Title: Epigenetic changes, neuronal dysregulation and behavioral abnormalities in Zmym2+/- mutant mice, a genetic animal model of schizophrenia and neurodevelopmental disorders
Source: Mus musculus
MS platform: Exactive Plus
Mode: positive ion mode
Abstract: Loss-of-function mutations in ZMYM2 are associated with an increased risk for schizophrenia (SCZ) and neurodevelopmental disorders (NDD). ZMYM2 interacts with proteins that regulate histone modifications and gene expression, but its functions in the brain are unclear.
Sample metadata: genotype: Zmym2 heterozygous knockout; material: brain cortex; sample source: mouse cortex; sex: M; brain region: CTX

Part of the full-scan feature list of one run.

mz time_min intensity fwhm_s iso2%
686.576 5.31 1.9e6 3 -
745.513 5.31 1.2e6 3 -
415.237 5.31 1.1e6 5 -
331.284 5.32 8.3e8 3 2
313.273 5.32 4.2e8 3 2
353.266 5.32 2.4e8 5 2
348.311 5.32 2.3e8 3 3
683.543 5.32 8.7e7 5 10
239.237 5.32 3.0e7 3 2
429.252 5.32 8.7e5 5 -
369.240 5.32 5.0e6 6 -
691.529 5.32 1.1e6 4 -
421.253 5.34 1.2e6 7 -
282.279 5.35 2.0e6 4 -
566.349 5.39 3.2e6 8 5
346.274 5.41 1.2e7 3 3
351.229 5.42 1.5e6 4 -
322.274 5.45 8.9e6 3 3
327.229 5.45 2.4e6 3 3
363.253 5.50 1.1e7 6 4
385.235 5.50 3.7e6 6 4
394.295 5.50 1.6e6 6 4
524.371 5.52 2.0e7 3 5
546.353 5.52 1.8e6 3 5
482.324 5.54 4.5e6 3 5
379.282 5.56 2.5e6 5 -
327.289 5.62 7.5e5 4 -
367.282 5.63 7.4e6 4 3
345.300 5.63 2.0e6 3 3
362.326 5.63 8.9e5 4 -
237.075 5.68 1.2e6 28 -
236.071 5.69 1.1e7 28 -
449.154 5.72 7.5e5 27 -
377.268 5.73 8.5e5 6 -
337.271 5.76 1.3e6 5 3
339.287 5.76 9.5e5 4 -
284.295 5.78 2.8e6 4 2
381.297 5.84 7.2e6 4 -
359.315 5.84 2.4e6 3 -
594.380 5.84 1.3e6 3 6
363.286 5.91 1.1e6 2 -
466.329 5.91 8.6e5 4 -
594.379 5.92 3.1e6 2 6
310.310 5.93 2.2e6 4 -
390.357 5.94 2.1e7 6 4
397.271 5.94 5.0e6 6 -
466.275 5.94 1.4e6 7 -
449.284 5.94 1.3e6 6 -
443.268 5.94 9.1e5 5 -
381.297 5.95 1.7e8 6 -
739.605 5.95 6.5e7 5 12
377.345 5.95 5.1e7 4 2
342.308 5.95 3.8e7 4 -
285.278 5.95 4.7e6 4 3
368.424 5.95 2.0e6 5 -
362.324 5.95 1.4e6 4 -
742.638 5.95 9.0e5 4 -
359.315 5.96 4.7e8 4 3
267.268 5.96 1.6e7 4 2
299.294 5.96 1.6e6 4 -
376.342 5.96 2.2e8 4 -
341.305 5.96 1.7e8 4 -
383.303 5.96 5.2e6 6 -
343.311 5.96 4.6e6 4 -
249.257 5.96 2.8e6 4 -
350.305 5.96 7.6e5 3 -
398.274 5.97 1.2e6 6 -
422.326 6.12 1.5e6 4 4
391.284 6.13 1.0e7 4 4
413.266 6.13 3.7e6 4 4
336.326 6.15 9.3e5 3 -
402.358 6.22 8.1e5 4 3
393.298 6.22 1.4e6 3 3
371.316 6.23 3.9e6 4 3
353.266 6.37 1.1e6 31 -
365.303 6.43 1.1e6 4 -
573.406 6.59 1.1e6 4 6
376.297 6.59 1.0e6 4 8
338.341 6.59 7.2e7 3 3
360.323 6.59 1.9e7 3 3
369.384 6.59 8.9e6 4 3
675.675 6.59 2.1e6 2 13
697.657 6.59 2.0e6 3 13
551.424 6.59 9.7e5 3 6
778.631 6.60 9.1e5 5 -
369.336 6.63 8.9e5 4 -
622.444 6.64 1.3e7 3 8
409.329 6.64 9.1e6 3 4
387.346 6.64 3.0e6 3 4
404.373 6.64 2.3e6 3 4
644.426 6.64 8.0e5 3 9
654.379 6.74 8.2e5 11 11
419.315 6.74 2.8e7 10 4
441.297 6.74 1.3e7 11 5
477.369 6.74 1.3e6 10 8
457.271 6.74 1.2e6 10 8
859.605 6.74 1.1e6 7 20
450.357 6.74 5.1e6 11 5
439.355 6.91 1.3e6 3 5
433.331 7.00 9.0e5 12 -
